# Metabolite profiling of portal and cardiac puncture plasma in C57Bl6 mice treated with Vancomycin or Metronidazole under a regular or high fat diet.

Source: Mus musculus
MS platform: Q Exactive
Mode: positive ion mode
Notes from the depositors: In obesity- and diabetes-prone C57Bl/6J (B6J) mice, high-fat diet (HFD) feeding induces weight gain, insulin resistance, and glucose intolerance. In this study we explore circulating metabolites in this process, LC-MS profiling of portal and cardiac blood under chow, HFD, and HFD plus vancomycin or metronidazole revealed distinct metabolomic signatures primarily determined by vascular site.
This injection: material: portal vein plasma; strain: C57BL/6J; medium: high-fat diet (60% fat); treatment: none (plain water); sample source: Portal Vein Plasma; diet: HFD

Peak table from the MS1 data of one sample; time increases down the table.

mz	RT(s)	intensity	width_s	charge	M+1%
332.204	106	2.5e6	5	1	18
371.276	106	2.4e6	3	1	26
232.153	106	1.9e6	5	-	-
246.168	106	1.3e6	6	-	-
327.214	106	9.7e5	6	-	-
273.204	106	9.5e5	3	-	-
361.183	106	9.4e5	3	-	-
306.225	106	4.9e5	4	-	-
347.223	106	3.9e5	5	-	-
309.203	106	3.8e5	2	-	-
428.225	106	3.7e5	3	-	-
235.131	106	3.5e5	4	-	-
195.137	106	2.9e5	5	-	-
348.162	106	2.7e5	3	-	-
357.261	106	2.9e6	4	1	20
490.297	106	2.8e6	4	1	29
375.271	106	2.6e6	3	1	27
432.189	106	2.4e6	4	1	38
276.215	106	2.1e6	4	1	18
358.219	106	2.1e6	6	1	21
416.225	106	1.1e6	5	1	39
357.224	106	1.0e6	5	-	-
375.235	106	8.8e5	7	-	-
253.178	106	4.4e5	5	-	-
249.147	106	3.7e5	3	-	-
495.253	106	3.7e5	5	-	-
385.183	106	3.4e5	2	-	-
316.209	106	2.9e5	2	-	-
339.214	106	2.8e5	2	-	-
290.157	106	6.3e5	5	-	-
356.203	106	5.0e5	2	-	-
152.106	106	3.8e5	5	-	-
347.167	106	3.5e5	2	-	-
399.198	106	2.3e5	2	-	-
350.214	107	1.5e6	4	-	-
210.148	107	7.9e5	3	-	-
333.188	107	6.6e5	3	-	-
300.199	107	3.4e5	4	-	-
168.101	107	3.3e5	1	-	-
170.117	107	2.8e5	5	-	-
390.209	107	2.7e6	3	1	26
315.178	107	1.9e6	6	1	16
550.355	107	1.8e6	3	1	38
228.158	107	1.8e6	3	-	-
318.189	107	1.6e6	5	1	17
402.208	107	1.5e6	5	1	29
301.162	107	1.4e6	5	-	-
469.238	107	1.3e6	4	1	25
311.182	107	8.8e5	3	-	-
272.184	107	8.5e5	7	-	-
378.246	107	7.7e5	6	-	-
221.116	107	7.5e5	3	-	-
423.211	107	7.4e5	3	-	-
466.288	107	6.4e5	3	-	-
83.084	107	5.4e5	3	-	-
515.319	107	5.4e5	6	-	-
655.271	107	4.9e5	7	-	-
219.100	107	4.0e5	3	-	-
365.191	107	3.8e5	2	-	-
509.269	107	3.1e5	3	-	-
508.205	107	2.8e5	4	-	-
90.312	107	2.4e5	2	-	-
641.255	107	1.4e6	5	1	63
344.204	107	1.4e6	6	1	20
437.255	107	1.3e6	3	-	-
320.240	107	1.0e6	3	-	-
404.260	107	9.6e5	6	-	-
437.212	107	9.0e5	5	-	-
387.235	107	7.3e5	4	-	-
185.127	107	6.9e5	4	-	-
364.194	107	6.6e5	3	-	-
325.198	107	6.1e5	3	-	-
409.180	107	5.8e5	4	-	-
523.285	107	5.2e5	5	-	-
226.106	107	3.9e5	3	-	-
124.111	107	3.5e5	5	-	-
279.193	107	3.2e5	4	-	-
406.313	107	2.7e6	3	1	25
476.282	107	2.3e6	4	1	25
399.248	107	1.7e6	3	1	21
376.193	107	1.5e6	3	-	-
313.139	107	1.1e6	1	-	-
107.085	107	7.0e5	3	-	-
143.106	107	6.1e5	3	-	-
216.158	107	5.8e5	3	-	-
427.229	107	5.6e5	2	-	-
399.211	107	4.9e5	2	-	-
481.237	107	4.9e5	3	-	-
463.227	107	4.8e5	4	-	-
463.270	107	4.7e5	3	-	-
388.203	107	4.6e5	5	-	-
455.261	107	3.7e5	6	-	-
330.197	107	3.2e5	4	-	-
419.224	108	1.3e6	3	-	-
373.219	108	1.1e6	5	-	-
536.340	108	1.0e6	4	1	35
269.127	108	9.9e5	4	-	-
221.152	108	9.3e5	4	-	-
173.116	108	7.2e5	7	-	-
413.214	108	5.4e5	8	-	-
336.199	108	5.0e5	4	-	-
181.121	108	4.4e5	5	-	-
520.505	108	3.6e5	1	-	-
449.211	108	3.6e5	2	-	-
155.106	108	2.3e6	10	-	-
223.131	108	2.0e6	5	-	-
254.137	108	1.5e6	3	1	20
287.147	108	1.2e6	5	-	-
455.222	108	1.1e6	3	-	-
109.101	108	1.1e6	6	-	-
97.101	108	1.0e6	3	-	-
359.240	108	1.0e6	3	-	-
390.245	108	9.6e5	4	-	-
190.114	108	9.3e5	3	-	-
295.188	108	7.4e5	4	-	-
423.196	108	7.3e5	5	-	-
487.287	108	5.7e5	3	-	-
300.186	108	5.5e5	4	-	-
311.219	108	5.4e5	6	-	-
435.196	108	5.1e5	3	-	-
362.178	108	4.9e5	5	-	-
207.137	108	4.6e5	7	-	-
555.310	108	3.7e5	2	-	-
256.153	108	2.5e6	5	-	-
462.266	108	1.9e6	4	-	-
237.110	108	1.5e6	4	-	-
270.168	108	1.3e6	5	-	-
227.163	108	1.2e6	5	-	-
330.188	108	1.2e6	6	-	-
281.172	108	1.1e6	5	-	-
538.516	108	1.1e6	2	-	-
441.206	108	1.1e6	2	-	-
522.324	108	1.0e6	3	1	24
274.163	108	6.6e5	4	-	-
268.152	108	6.5e5	6	-	-
322.183	108	6.1e5	2	-	-
131.533	108	5.4e5	3	-	-
491.282	108	5.1e5	2	-	-
427.191	108	4.4e5	3	-	-
295.115	108	4.3e5	3	-	-
284.183	108	4.0e5	8	-	-
467.222	108	3.7e5	3	-	-
627.239	108	3.4e5	5	-	-
163.074	108	3.2e5	2	-	-
258.132	108	3.1e5	6	-	-
422.235	109	2.9e6	4	1	22
281.136	109	2.9e6	6	1	16
260.184	109	2.0e6	3	1	17
473.272	109	9.8e5	5	-	-
437.190	109	7.8e5	2	-	-
283.151	109	6.9e5	2	-	-
397.198	109	5.3e5	2	-	-
302.193	109	3.7e5	6	-	-
245.173	109	2.4e6	3	1	18
278.194	109	1.9e6	3	-	-
137.095	109	1.4e6	10	-	-
151.074	109	1.3e6	4	-	-
364.266	109	9.6e5	6	-	-
332.240	109	8.2e5	3	-	-
376.230	109	6.0e5	4	-	-
202.114	109	5.7e5	6	-	-
262.199	109	5.3e5	3	-	-
240.121	109	5.2e5	5	-	-
222.057	109	3.5e5	2	-	-
392.297	109	3.5e5	3	-	-
135.080	109	2.0e6	7	-	-
157.085	109	2.0e6	3	-	-
225.147	109	1.9e6	6	-	-
369.222	109	1.3e6	3	-	-
214.151	109	1.3e6	4	-	-
508.309	109	8.6e5	5	-	-
362.214	109	7.5e5	6	-	-
314.202	109	6.8e5	5	-	-
408.256	109	6.5e5	2	-	-
111.020	109	5.6e5	3	-	-
279.157	109	5.6e5	2	-	-
282.168	109	5.4e5	7	-	-
285.092	109	5.3e5	3	-	-
249.147	109	4.6e5	1	-	-
293.172	109	4.4e5	4	-	-
256.174	109	3.9e5	2	-	-
391.230	109	3.6e5	3	-	-
209.176	109	3.2e5	2	-	-
246.132	109	2.4e5	3	-	-
198.184	109	8.8e5	6	-	-
460.266	109	7.0e5	3	-	-
175.095	109	6.4e5	3	-	-
316.173	109	6.3e5	3	-	-
202.143	109	5.9e5	4	-	-
245.192	109	3.6e5	2	-	-
284.292	109	3.3e5	2	-	-
269.135	110	1.7e6	4	-	-
286.163	110	1.4e6	3	-	-
348.199	110	7.8e5	4	-	-
209.152	110	5.4e5	4	-	-
334.184	110	4.3e5	4	-	-
298.199	110	3.5e5	6	-	-
349.246	110	3.3e5	2	-	-
387.190	110	1.8e6	3	1	36
267.157	110	1.6e6	6	-	-
